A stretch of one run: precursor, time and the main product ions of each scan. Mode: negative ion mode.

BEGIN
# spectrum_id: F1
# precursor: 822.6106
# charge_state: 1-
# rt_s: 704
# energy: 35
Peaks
    112.142 / 72
    120.022 / 68
    143.035 / 71
    145.174 / 100
    208.101 / 91
END

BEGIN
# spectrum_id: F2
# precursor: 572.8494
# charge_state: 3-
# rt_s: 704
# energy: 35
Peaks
    160.608 / 7
    164.926 / 18
    173.406 / 100
    174.955 / 18
    180.416 / 6
    191.351 / 6
    232.913 / 18
    242.942 / 15
    248.975 / 6
    300.901 / 16
    337.590 / 6
    368.888 / 33
    510.433 / 8
    526.334 / 17
END

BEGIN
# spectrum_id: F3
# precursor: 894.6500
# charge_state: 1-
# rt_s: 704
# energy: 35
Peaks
    92.103 / 42
    93.037 / 35
    101.862 / 48
    104.141 / 42
    149.864 / 51
    180.901 / 71
    182.109 / 68
    261.062 / 66
    511.861 / 78
    666.174 / 79
    670.498 / 76
    756.856 / 99
    832.607 / 100
END

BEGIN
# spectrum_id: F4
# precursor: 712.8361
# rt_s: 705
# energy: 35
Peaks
    87.886 / 20
    107.976 / 22
    156.830 / 20
    174.956 / 92
    304.915 / 100
    331.989 / 20
    341.811 / 21
    388.762 / 19
    442.898 / 19
    446.167 / 23
    488.985 / 22
    492.319 / 24
    518.104 / 21
END

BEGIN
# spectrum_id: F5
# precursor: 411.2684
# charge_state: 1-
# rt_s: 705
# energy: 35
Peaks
    65.889 / 63
    78.918 / 100
    98.903 / 62
    101.056 / 70
    106.000 / 65
    112.885 / 56
    237.780 / 66
END

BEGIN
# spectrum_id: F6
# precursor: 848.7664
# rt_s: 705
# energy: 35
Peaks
    168.980 / 16
    171.798 / 18
    174.955 / 20
    207.927 / 17
    292.796 / 21
    294.681 / 20
    326.399 / 21
    526.343 / 20
    537.038 / 23
    628.521 / 56
    669.564 / 40
    670.568 / 81
    768.761 / 23
    802.663 / 100
END

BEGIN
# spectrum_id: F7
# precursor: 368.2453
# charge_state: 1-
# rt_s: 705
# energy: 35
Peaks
    132.065 / 31
    191.829 / 30
    224.076 / 51
    296.097 / 81
    324.091 / 100
END

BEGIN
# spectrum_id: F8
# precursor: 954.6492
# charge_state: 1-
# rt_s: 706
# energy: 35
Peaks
    328.940 / 4
    560.499 / 5
    606.129 / 5
    777.542 / 47
    819.581 / 30
    879.603 / 4
    891.619 / 5
    909.646 / 100
END

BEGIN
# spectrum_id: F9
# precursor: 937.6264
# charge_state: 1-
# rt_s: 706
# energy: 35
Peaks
    134.087 / 5
    160.085 / 5
    244.236 / 7
    401.734 / 7
    557.683 / 7
    692.864 / 6
    760.527 / 13
    765.431 / 7
    876.585 / 8
    892.623 / 100
END

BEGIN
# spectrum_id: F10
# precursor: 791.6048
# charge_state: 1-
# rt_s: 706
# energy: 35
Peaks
    123.958 / 5
    168.937 / 8
    170.153 / 7
    240.760 / 7
    259.801 / 8
    304.091 / 8
    469.658 / 9
    627.518 / 33
    640.995 / 10
    655.550 / 100
    699.560 / 13
    745.599 / 50
END

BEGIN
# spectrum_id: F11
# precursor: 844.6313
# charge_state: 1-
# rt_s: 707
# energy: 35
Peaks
    98.860 / 47
    98.909 / 46
    100.029 / 52
    107.903 / 56
    131.890 / 69
    152.997 / 84
    181.866 / 71
    226.739 / 97
    262.884 / 93
    373.755 / 91
    428.994 / 91
    464.029 / 90
    609.087 / 100
END

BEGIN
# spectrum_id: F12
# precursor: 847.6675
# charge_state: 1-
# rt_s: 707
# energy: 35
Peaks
    168.002 / 12
    253.751 / 14
    542.166 / 17
    627.518 / 45
    669.566 / 100
    770.133 / 14
    801.661 / 84
END

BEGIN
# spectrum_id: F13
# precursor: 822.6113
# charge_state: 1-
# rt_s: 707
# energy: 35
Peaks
    95.041 / 44
    98.078 / 50
    120.890 / 53
    143.893 / 70
    144.093 / 61
    330.302 / 88
    420.800 / 91
    446.395 / 100
    449.896 / 88
    500.376 / 81
    525.009 / 90
    559.074 / 93
    689.092 / 87
    720.360 / 88
END

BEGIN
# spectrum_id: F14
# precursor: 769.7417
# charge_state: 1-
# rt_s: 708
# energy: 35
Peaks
    199.170 / 4
    201.975 / 3
    222.844 / 3
    227.200 / 21
    228.920 / 2
    237.220 / 3
    255.231 / 40
    288.003 / 3
    301.045 / 3
    338.359 / 3
    454.855 / 3
    546.917 / 3
    705.494 / 4
    769.741 / 100
END

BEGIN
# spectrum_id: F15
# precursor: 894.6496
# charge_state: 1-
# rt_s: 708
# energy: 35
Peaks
    122.015 / 57
    133.071 / 65
    138.032 / 73
    227.195 / 76
    234.215 / 74
    312.280 / 92
    334.142 / 91
    359.109 / 89
    516.550 / 80
    565.983 / 76
    599.736 / 87
    695.731 / 100
    796.099 / 96
END

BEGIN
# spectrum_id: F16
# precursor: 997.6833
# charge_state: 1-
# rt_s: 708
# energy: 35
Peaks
    124.832 / 8
    163.058 / 9
    208.208 / 11
    262.164 / 11
    284.116 / 11
    377.368 / 10
    384.287 / 11
    423.201 / 10
    599.346 / 13
    682.004 / 13
    683.116 / 11
    819.582 / 100
    891.621 / 20
    941.786 / 15
END

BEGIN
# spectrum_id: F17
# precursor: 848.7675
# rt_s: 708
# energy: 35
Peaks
    103.004 / 12
    104.074 / 16
    117.992 / 18
    132.056 / 17
    139.180 / 18
    269.281 / 25
    283.264 / 21
    304.910 / 26
    320.361 / 23
    628.522 / 53
    670.568 / 100
    742.611 / 28
    802.662 / 58
    841.750 / 24
END

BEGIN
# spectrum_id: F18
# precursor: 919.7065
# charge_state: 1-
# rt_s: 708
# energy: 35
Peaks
    741.605 / 21
    742.607 / 29
    743.607 / 100
    875.702 / 51
END

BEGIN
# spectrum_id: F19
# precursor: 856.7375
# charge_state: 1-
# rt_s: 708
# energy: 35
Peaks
    96.871 / 13
    122.913 / 15
    133.910 / 16
    160.030 / 17
    198.169 / 20
    377.465 / 23
    425.309 / 23
    494.419 / 22
    517.313 / 21
    559.064 / 22
    594.762 / 22
    810.733 / 100
    856.733 / 28
END

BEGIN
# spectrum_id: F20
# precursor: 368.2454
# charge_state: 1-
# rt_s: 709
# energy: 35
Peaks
    70.063 / 22
    199.044 / 28
    224.076 / 76
    260.308 / 25
    296.098 / 57
    324.092 / 100
    337.078 / 24
    357.728 / 25
END

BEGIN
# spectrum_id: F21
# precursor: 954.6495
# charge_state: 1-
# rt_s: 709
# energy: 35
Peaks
    157.138 / 9
    205.246 / 10
    217.200 / 8
    710.407 / 10
    776.542 / 10
    778.541 / 45
    820.582 / 46
    910.646 / 100
END

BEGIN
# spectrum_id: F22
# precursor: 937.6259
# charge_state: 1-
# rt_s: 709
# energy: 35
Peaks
    115.140 / 5
    135.144 / 5
    242.201 / 7
    300.290 / 7
    760.529 / 12
    892.623 / 100
END

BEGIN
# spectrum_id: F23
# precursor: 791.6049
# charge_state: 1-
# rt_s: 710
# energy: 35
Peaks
    98.985 / 5
    107.009 / 6
    126.103 / 7
    159.144 / 10
    510.998 / 13
    513.737 / 11
    625.581 / 11
    627.518 / 36
    655.550 / 100
    699.558 / 16
    745.393 / 19
    745.600 / 65
END

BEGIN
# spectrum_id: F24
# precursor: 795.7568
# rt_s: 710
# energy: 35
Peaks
    114.859 / 4
    134.069 / 5
    148.160 / 4
    199.168 / 5
    255.231 / 32
    281.247 / 22
    430.297 / 6
    463.181 / 6
    627.518 / 7
    655.874 / 6
    759.621 / 9
    795.758 / 100
END

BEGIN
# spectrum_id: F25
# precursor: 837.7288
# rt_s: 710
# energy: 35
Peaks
    255.231 / 5
    699.556 / 17
    700.560 / 15
    701.559 / 100
    769.742 / 8
    791.609 / 75
    837.727 / 13
END

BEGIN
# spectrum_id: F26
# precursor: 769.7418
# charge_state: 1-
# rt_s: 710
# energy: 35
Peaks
    199.169 / 11
    227.200 / 17
    255.231 / 31
    281.247 / 3
    283.263 / 7
    529.808 / 1
    705.494 / 2
    769.741 / 100
END

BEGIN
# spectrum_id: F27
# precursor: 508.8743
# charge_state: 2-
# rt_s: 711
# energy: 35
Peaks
    147.278 / 4
    147.287 / 5
    147.296 / 6
    147.306 / 9
    147.315 / 17
    147.325 / 10
    147.334 / 5
    173.405 / 34
    174.955 / 52
    285.464 / 5
    304.912 / 100
    359.569 / 5
    372.900 / 12
    395.423 / 5
END

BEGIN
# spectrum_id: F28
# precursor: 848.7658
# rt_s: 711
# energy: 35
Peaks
    109.892 / 11
    150.128 / 14
    223.966 / 18
    254.736 / 18
    304.912 / 20
    606.312 / 18
    628.521 / 27
    670.568 / 100
    802.662 / 62
    828.657 / 22
END

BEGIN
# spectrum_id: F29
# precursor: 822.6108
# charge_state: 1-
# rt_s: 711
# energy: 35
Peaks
    114.087 / 59
    120.948 / 66
    121.083 / 56
    122.146 / 56
    129.123 / 53
    132.874 / 56
    143.031 / 63
    198.241 / 70
    277.720 / 72
    289.066 / 85
    303.738 / 83
    314.085 / 100
    450.927 / 83
    477.197 / 79
END

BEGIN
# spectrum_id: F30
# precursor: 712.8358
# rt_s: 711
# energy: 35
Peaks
    96.122 / 23
    148.164 / 18
    150.906 / 20
    174.956 / 59
    226.898 / 19
    304.915 / 100
    351.389 / 19
    372.900 / 22
    373.186 / 20
    406.326 / 18
    440.891 / 43
    571.519 / 19
    612.911 / 19
END

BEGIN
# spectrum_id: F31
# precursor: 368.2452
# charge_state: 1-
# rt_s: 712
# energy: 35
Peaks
    69.893 / 23
    199.045 / 44
    224.076 / 61
    265.124 / 29
    296.097 / 67
    324.092 / 100
END

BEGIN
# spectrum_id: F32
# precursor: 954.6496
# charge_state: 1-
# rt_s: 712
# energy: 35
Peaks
    273.741 / 10
    283.766 / 9
    316.931 / 10
    325.768 / 10
    341.064 / 9
    388.056 / 9
    417.508 / 11
    445.122 / 9
    563.720 / 9
    778.542 / 40
    806.104 / 10
    815.588 / 10
    820.586 / 37
    910.647 / 100
END

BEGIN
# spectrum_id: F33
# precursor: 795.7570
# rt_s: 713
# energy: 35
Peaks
    159.017 / 4
    251.190 / 4
    253.216 / 11
    255.231 / 22
    281.247 / 36
    283.261 / 5
    301.151 / 4
    360.045 / 4
    450.168 / 4
    515.016 / 4
    547.789 / 4
    627.519 / 9
    648.618 / 4
    795.757 / 100
END

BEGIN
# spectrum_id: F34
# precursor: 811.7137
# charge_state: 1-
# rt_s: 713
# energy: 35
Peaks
    175.148 / 14
    177.962 / 16
    185.046 / 15
    215.174 / 15
    227.200 / 53
    255.231 / 49
    277.026 / 15
    287.744 / 19
    316.778 / 15
    404.094 / 18
    592.982 / 18
    743.727 / 83
    765.751 / 62
    811.713 / 100
END

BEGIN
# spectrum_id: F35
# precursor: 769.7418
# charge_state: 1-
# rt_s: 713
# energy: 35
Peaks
    168.210 / 1
    183.026 / 1
    199.169 / 11
    227.200 / 15
    253.216 / 3
    255.231 / 26
    281.247 / 11
    283.262 / 7
    495.040 / 2
    648.309 / 2
    769.741 / 100
END

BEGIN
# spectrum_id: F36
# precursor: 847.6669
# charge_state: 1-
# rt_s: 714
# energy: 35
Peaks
    97.923 / 9
    98.931 / 8
    142.963 / 13
    248.954 / 16
    259.768 / 18
    286.918 / 15
    316.390 / 16
    334.081 / 16
    523.368 / 15
    627.519 / 49
    634.984 / 17
    669.566 / 97
    721.896 / 19
    801.662 / 100
END

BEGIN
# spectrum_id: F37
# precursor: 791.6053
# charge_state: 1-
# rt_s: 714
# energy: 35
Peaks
    98.129 / 7
    104.995 / 10
    195.863 / 16
    199.053 / 14
    318.910 / 15
    356.437 / 16
    417.278 / 16
    459.096 / 15
    622.870 / 17
    627.518 / 39
    655.550 / 100
    745.400 / 19
    745.599 / 50
END

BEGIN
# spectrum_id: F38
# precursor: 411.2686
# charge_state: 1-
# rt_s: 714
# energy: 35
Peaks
    67.975 / 56
    78.918 / 100
    295.234 / 64
    339.211 / 51
END

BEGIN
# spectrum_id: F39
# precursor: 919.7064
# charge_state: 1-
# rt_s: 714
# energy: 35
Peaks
    741.605 / 23
    742.607 / 100
    874.703 / 43
END

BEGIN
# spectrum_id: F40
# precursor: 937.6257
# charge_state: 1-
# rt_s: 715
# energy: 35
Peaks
    213.137 / 6
    226.834 / 7
    487.054 / 8
    565.660 / 7
    688.682 / 7
    802.578 / 8
    892.623 / 100
    917.870 / 7
END

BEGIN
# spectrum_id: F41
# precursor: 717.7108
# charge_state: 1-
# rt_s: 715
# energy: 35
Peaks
    173.099 / 6
    177.113 / 5
    227.202 / 28
    255.233 / 49
    283.265 / 6
    289.163 / 6
    510.042 / 6
    561.505 / 5
    632.323 / 6
    717.717 / 100
END

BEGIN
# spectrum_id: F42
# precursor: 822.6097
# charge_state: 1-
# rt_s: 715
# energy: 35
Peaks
    108.056 / 55
    305.167 / 77
    361.266 / 78
    430.980 / 100
END

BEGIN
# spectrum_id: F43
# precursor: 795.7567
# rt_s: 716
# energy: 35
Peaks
    214.798 / 3
    225.186 / 3
    227.200 / 5
    228.851 / 3
    253.216 / 18
    255.232 / 10
    279.734 / 3
    281.247 / 27
    309.330 / 4
    545.331 / 4
    627.526 / 4
    737.316 / 4
    759.615 / 5
    795.757 / 100
END

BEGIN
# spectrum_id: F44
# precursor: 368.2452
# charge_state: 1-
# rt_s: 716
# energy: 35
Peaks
    65.899 / 25
    71.944 / 26
    178.898 / 34
    191.166 / 24
    224.076 / 70
    296.096 / 54
    324.092 / 100
    334.186 / 28
END

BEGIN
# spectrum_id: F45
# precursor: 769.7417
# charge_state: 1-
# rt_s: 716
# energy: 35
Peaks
    96.044 / 1
    133.102 / 2
    199.169 / 5
    227.200 / 10
    233.187 / 2
    253.216 / 6
    255.231 / 13
    256.069 / 2
    281.247 / 16
    283.263 / 4
    461.100 / 2
    573.811 / 2
    707.143 / 2
    769.742 / 100
END

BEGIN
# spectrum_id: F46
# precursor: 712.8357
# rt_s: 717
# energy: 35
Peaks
    129.919 / 14
    147.189 / 14
    174.956 / 46
    178.961 / 15
    182.805 / 14
    199.256 / 13
    234.084 / 16
    237.898 / 15
    304.915 / 100
    326.117 / 14
    372.901 / 35
    440.889 / 17
    615.990 / 16
END

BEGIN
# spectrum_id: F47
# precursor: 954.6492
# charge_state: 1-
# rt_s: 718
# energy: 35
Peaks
    139.959 / 9
    292.102 / 13
    439.736 / 14
    652.799 / 15
    778.543 / 43
    820.586 / 31
    894.236 / 13
    910.647 / 100
    926.868 / 15
END

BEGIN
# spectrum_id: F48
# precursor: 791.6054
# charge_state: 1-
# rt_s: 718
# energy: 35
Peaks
    103.093 / 10
    132.050 / 12
    197.127 / 14
    198.808 / 13
    251.971 / 16
    627.519 / 47
    655.550 / 100
    676.477 / 18
    745.397 / 23
    745.599 / 81
END

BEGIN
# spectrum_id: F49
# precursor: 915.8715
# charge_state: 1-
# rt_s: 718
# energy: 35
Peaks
    97.922 / 8
    204.259 / 13
    233.925 / 15
    244.292 / 12
    330.888 / 13
    331.700 / 13
    342.013 / 14
    367.357 / 23
    414.065 / 13
    495.122 / 13
    547.507 / 33
    628.648 / 15
    690.350 / 18
    915.870 / 100
END

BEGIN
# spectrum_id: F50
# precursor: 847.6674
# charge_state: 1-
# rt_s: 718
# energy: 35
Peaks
    149.826 / 15
    171.810 / 16
    173.856 / 14
    191.793 / 15
    201.817 / 17
    271.242 / 21
    301.969 / 21
    389.952 / 19
    446.874 / 20
    462.543 / 25
    627.518 / 76
    652.703 / 19
    669.566 / 100
    801.663 / 96
END

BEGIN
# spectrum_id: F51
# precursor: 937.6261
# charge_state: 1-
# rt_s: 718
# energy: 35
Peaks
    115.029 / 5
    125.002 / 5
    133.865 / 5
    155.199 / 5
    159.205 / 5
    163.059 / 5
    192.026 / 5
    217.946 / 6
    249.945 / 8
    282.227 / 6
    371.836 / 6
    492.460 / 6
    760.526 / 8
    892.622 / 100
END

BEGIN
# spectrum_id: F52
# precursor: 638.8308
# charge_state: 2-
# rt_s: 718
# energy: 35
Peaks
    147.292 / 35
    147.301 / 30
    147.310 / 100
    147.320 / 50
    147.329 / 33
    173.401 / 67
    173.410 / 97
    201.623 / 25
    201.730 / 26
    304.912 / 88
    434.869 / 92
    747.466 / 28
    1107.479 / 29
    1239.384 / 26
END

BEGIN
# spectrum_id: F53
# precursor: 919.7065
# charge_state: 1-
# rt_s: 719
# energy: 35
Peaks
    741.604 / 20
    742.607 / 100
    874.703 / 41
END

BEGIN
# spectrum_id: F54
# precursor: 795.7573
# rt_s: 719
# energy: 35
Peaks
    133.837 / 4
    134.828 / 4
    207.160 / 5
    225.185 / 7
    252.974 / 5
    253.216 / 15
    281.247 / 23
    432.829 / 7
    517.761 / 5
    606.599 / 6
    627.516 / 12
    648.259 / 7
    755.296 / 6
    795.757 / 100
END

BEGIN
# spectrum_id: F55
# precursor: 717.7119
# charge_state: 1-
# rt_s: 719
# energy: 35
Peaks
    86.014 / 7
    199.135 / 7
    199.171 / 14
    227.202 / 27
    251.282 / 8
    255.233 / 42
    367.327 / 8
    408.215 / 8
    487.654 / 7
    696.512 / 8
    717.716 / 100
END

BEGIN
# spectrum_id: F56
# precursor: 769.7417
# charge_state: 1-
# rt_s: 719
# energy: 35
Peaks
    119.149 / 2
    125.898 / 2
    207.917 / 3
    225.184 / 7
    227.201 / 4
    253.216 / 10
    255.231 / 4
    281.247 / 12
    306.135 / 3
    350.807 / 3
    382.413 / 3
    490.172 / 3
    684.809 / 3
    769.741 / 100
END

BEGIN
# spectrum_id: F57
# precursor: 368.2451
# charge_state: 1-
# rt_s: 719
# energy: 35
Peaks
    61.962 / 19
    65.047 / 24
    70.089 / 21
    224.075 / 51
    239.792 / 22
    244.309 / 21
    249.303 / 21
    296.097 / 47
    310.921 / 20
    324.092 / 100
END

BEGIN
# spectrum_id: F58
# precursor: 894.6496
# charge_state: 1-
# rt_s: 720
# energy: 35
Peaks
    97.903 / 57
    107.873 / 58
    120.838 / 100
    121.927 / 67
    132.826 / 73
    205.260 / 91
    475.473 / 100
    522.014 / 96
END

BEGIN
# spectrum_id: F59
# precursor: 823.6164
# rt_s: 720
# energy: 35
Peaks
    99.067 / 12
    104.983 / 11
    115.015 / 13
    141.976 / 17
    161.102 / 18
    369.208 / 24
    567.419 / 52
    605.712 / 26
    606.755 / 22
    777.535 / 100
END

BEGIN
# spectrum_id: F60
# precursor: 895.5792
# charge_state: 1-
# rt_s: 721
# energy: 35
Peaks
    128.962 / 18
    162.876 / 23
    375.370 / 25
    590.102 / 27
    759.528 / 29
    849.570 / 100
END

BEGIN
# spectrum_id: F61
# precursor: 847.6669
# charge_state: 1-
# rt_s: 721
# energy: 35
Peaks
    89.092 / 10
    131.992 / 15
    192.231 / 15
    205.933 / 17
    221.017 / 16
    237.945 / 15
    342.804 / 18
    390.658 / 20
    627.518 / 68
    669.565 / 100
    741.607 / 33
    801.662 / 72
END

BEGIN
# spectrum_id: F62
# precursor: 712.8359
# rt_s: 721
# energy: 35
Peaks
    87.907 / 13
    100.906 / 15
    115.973 / 16
    151.127 / 18
    174.956 / 67
    195.841 / 18
    304.914 / 100
    399.261 / 20
    403.158 / 18
    440.888 / 18
    496.075 / 18
    565.562 / 18
    642.518 / 17
END

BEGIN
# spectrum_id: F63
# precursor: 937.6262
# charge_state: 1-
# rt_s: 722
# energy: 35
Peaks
    196.232 / 5
    320.787 / 5
    403.173 / 5
    538.688 / 6
    760.526 / 9
    892.623 / 100
END

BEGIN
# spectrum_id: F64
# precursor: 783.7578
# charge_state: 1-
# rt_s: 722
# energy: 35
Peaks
    227.200 / 10
    241.216 / 10
    255.232 / 21
    269.248 / 11
    271.264 / 7
    281.248 / 9
    391.798 / 7
    406.984 / 9
    472.734 / 7
    524.247 / 9
    640.135 / 7
    783.758 / 100
END

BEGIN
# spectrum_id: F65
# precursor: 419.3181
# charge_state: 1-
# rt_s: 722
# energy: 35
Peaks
    89.024 / 61
    89.042 / 23
    105.139 / 27
    130.872 / 26
    137.898 / 23
    182.060 / 26
    357.281 / 100
    395.484 / 27
END

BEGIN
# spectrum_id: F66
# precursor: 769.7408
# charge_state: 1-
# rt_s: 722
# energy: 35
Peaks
    136.991 / 7
    140.955 / 5
    146.865 / 6
    147.124 / 5
    158.132 / 6
    225.184 / 12
    253.216 / 26
    259.957 / 6
    270.004 / 8
    281.247 / 10
    297.370 / 8
    713.057 / 7
    759.415 / 7
    769.742 / 100
END

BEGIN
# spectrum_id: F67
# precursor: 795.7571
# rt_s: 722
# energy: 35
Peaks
    115.054 / 8
    129.102 / 8
    140.843 / 9
    223.781 / 12
    253.216 / 25
    281.248 / 14
    321.299 / 13
    390.067 / 12
    435.208 / 12
    469.498 / 16
    537.486 / 13
    627.518 / 14
    667.542 / 12
    795.757 / 100
END

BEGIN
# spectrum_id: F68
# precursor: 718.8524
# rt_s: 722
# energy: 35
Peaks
    94.997 / 25
    174.957 / 100
    181.234 / 25
    242.944 / 61
    259.151 / 25
    281.892 / 22
    308.376 / 23
    378.919 / 45
    483.026 / 25
    533.664 / 27
    672.364 / 40
END

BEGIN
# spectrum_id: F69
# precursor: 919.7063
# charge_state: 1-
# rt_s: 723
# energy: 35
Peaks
    741.604 / 19
    742.607 / 100
    874.703 / 41
END

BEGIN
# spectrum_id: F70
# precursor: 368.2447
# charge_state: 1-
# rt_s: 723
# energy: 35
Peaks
    121.856 / 18
    132.082 / 19
    139.871 / 22
    215.065 / 19
    224.077 / 23
    296.098 / 54
    324.092 / 100
END

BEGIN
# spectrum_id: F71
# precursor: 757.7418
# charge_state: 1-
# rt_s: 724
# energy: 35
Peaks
    89.032 / 4
    94.096 / 4
    105.889 / 5
    110.038 / 5
    112.135 / 4
    121.030 / 5
    143.929 / 6
    229.137 / 8
    242.276 / 7
    255.232 / 22
    263.944 / 7
    281.247 / 9
    711.455 / 11
    757.741 / 100
END

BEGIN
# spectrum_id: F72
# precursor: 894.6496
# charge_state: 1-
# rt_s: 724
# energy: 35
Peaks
    97.903 / 40
    102.903 / 45
    172.981 / 64
    178.156 / 69
    188.845 / 77
    192.102 / 79
    210.228 / 79
    219.812 / 85
    236.212 / 70
    747.356 / 100
END

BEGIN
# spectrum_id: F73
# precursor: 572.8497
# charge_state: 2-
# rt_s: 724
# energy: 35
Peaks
    164.926 / 42
    168.751 / 10
    173.406 / 100
    174.955 / 33
    232.913 / 25
    242.942 / 19
    272.079 / 11
    300.901 / 32
    368.888 / 13
    436.875 / 12
    526.338 / 17
    588.896 / 10
    594.735 / 11
    853.690 / 12
END

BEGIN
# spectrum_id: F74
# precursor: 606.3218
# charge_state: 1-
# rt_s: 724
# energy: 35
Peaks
    150.110 / 88
    181.152 / 92
    187.213 / 100
    247.937 / 78
    260.945 / 84
    274.152 / 84
    286.245 / 99
    298.972 / 90
    328.008 / 79
    336.153 / 96
    594.006 / 94
    596.486 / 92
END

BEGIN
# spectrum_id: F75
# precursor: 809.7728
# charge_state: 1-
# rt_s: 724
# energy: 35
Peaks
    105.029 / 9
    110.152 / 7
    134.086 / 10
    224.117 / 13
    281.248 / 18
    450.756 / 16
    494.875 / 14
    495.277 / 13
    629.524 / 13
    692.609 / 12
    763.617 / 28
    809.772 / 100
END

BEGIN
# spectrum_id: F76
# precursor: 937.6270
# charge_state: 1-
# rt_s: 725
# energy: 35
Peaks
    120.867 / 5
    177.889 / 5
    273.165 / 6
    354.989 / 7
    464.963 / 7
    520.244 / 7
    760.526 / 9
    892.622 / 100
END

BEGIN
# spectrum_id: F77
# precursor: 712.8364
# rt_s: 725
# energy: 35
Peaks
    86.044 / 23
    174.956 / 71
    183.886 / 23
    304.897 / 31
    304.915 / 100
    315.114 / 23
    372.903 / 31
    416.112 / 21
    440.890 / 48
    577.833 / 21
    687.876 / 24
END

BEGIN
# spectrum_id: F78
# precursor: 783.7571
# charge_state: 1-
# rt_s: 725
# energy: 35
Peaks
    97.880 / 2
    141.183 / 2
    145.140 / 3
    169.065 / 3
    227.200 / 9
    241.215 / 5
    255.231 / 14
    269.247 / 13
    271.700 / 3
    283.263 / 5
    316.124 / 3
    403.661 / 4
    425.031 / 3
    783.756 / 100
END

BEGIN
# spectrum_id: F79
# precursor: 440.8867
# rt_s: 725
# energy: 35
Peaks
    73.880 / 5
    117.035 / 7
    123.056 / 6
    146.960 / 33
    174.955 / 100
    304.913 / 93
END

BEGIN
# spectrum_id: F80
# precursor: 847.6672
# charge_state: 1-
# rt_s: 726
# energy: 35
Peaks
    121.981 / 11
    126.897 / 12
    134.996 / 11
    147.000 / 11
    152.051 / 14
    158.064 / 14
    193.109 / 12
    193.121 / 12
    257.110 / 15
    627.515 / 33
    669.565 / 100
    718.009 / 14
    801.662 / 60
    837.673 / 16
END

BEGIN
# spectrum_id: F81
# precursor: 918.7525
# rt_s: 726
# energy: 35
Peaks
    93.962 / 4
    150.037 / 5
    161.814 / 4
    163.063 / 5
    178.086 / 37
    346.979 / 7
    355.821 / 7
    444.383 / 100
    456.383 / 14
    872.746 / 31
END

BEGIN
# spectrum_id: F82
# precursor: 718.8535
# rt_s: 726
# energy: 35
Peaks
    140.155 / 70
    172.026 / 68
    174.956 / 100
    239.911 / 57
    242.944 / 97
    295.012 / 56
    378.919 / 76
    391.738 / 65
    396.467 / 64
    647.824 / 70
    654.681 / 70
    672.363 / 86
END

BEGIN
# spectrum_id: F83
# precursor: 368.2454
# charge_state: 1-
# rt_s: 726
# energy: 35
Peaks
    62.957 / 39
    69.885 / 39
    224.077 / 81
    227.814 / 40
    249.893 / 40
    296.097 / 92
    300.066 / 51
    309.163 / 45
    324.091 / 100
    335.832 / 41
END

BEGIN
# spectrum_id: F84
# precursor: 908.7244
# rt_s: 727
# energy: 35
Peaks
    94.028 / 36
    223.178 / 64
    287.692 / 66
    444.381 / 100
    696.955 / 73
    862.630 / 86
END

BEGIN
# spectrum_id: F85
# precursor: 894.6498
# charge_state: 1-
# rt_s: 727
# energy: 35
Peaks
    125.842 / 55
    125.953 / 62
    166.027 / 64
    184.228 / 73
    251.939 / 90
    376.933 / 77
    401.038 / 81
    404.786 / 74
    512.402 / 83
    525.681 / 83
    575.225 / 85
    623.669 / 74
    697.470 / 100
    698.500 / 74
END

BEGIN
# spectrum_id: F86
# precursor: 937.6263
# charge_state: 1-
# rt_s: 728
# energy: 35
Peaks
    103.114 / 4
    132.175 / 5
    146.865 / 5
    308.790 / 8
    413.040 / 7
    760.533 / 10
    778.299 / 8
    814.627 / 7
    816.419 / 8
    892.623 / 100
END

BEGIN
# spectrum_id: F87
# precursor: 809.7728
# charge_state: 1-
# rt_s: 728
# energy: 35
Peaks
    92.883 / 4
    157.146 / 9
    267.232 / 16
    269.247 / 11
    281.247 / 10
    348.079 / 9
    629.521 / 10
    631.517 / 16
    732.965 / 10
    763.616 / 11
    809.772 / 100
END

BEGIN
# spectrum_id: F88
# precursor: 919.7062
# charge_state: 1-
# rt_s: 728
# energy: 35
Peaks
    741.604 / 20
    742.607 / 100
    874.703 / 45
END

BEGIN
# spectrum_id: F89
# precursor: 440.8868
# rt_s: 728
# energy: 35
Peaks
    126.968 / 5
    146.960 / 37
    173.158 / 5
    174.955 / 100
    184.967 / 5
    203.251 / 5
    203.819 / 5
    300.079 / 6
    304.913 / 90
END

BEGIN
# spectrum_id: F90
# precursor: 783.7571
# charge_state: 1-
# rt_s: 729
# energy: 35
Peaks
    220.137 / 6
    227.201 / 7
    255.232 / 13
    269.247 / 10
    281.247 / 12
    282.069 / 7
    283.263 / 11
    295.264 / 7
    324.176 / 6
    326.119 / 6
    333.089 / 6
    408.151 / 7
    599.625 / 7
    783.758 / 100
END

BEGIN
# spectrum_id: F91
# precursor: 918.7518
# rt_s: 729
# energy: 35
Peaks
    110.144 / 4
    118.964 / 5
    160.083 / 6
    163.063 / 7
    178.086 / 38
    432.046 / 7
    444.383 / 100
    489.277 / 8
    530.966 / 7
    623.386 / 7
    797.871 / 7
    801.435 / 8
    872.744 / 25
    875.684 / 10
END

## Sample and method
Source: Homo sapiens
MS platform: Obitrap ID-X Tribrid
Study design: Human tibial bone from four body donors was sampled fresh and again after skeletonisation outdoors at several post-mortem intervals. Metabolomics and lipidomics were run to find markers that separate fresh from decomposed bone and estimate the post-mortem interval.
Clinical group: deceased body donor
Time: 872 days post-mortem
Material: tibial bone
Method: HILIC, negative ESI, metabolomics
Decomposition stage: Skeletonised
Dataset: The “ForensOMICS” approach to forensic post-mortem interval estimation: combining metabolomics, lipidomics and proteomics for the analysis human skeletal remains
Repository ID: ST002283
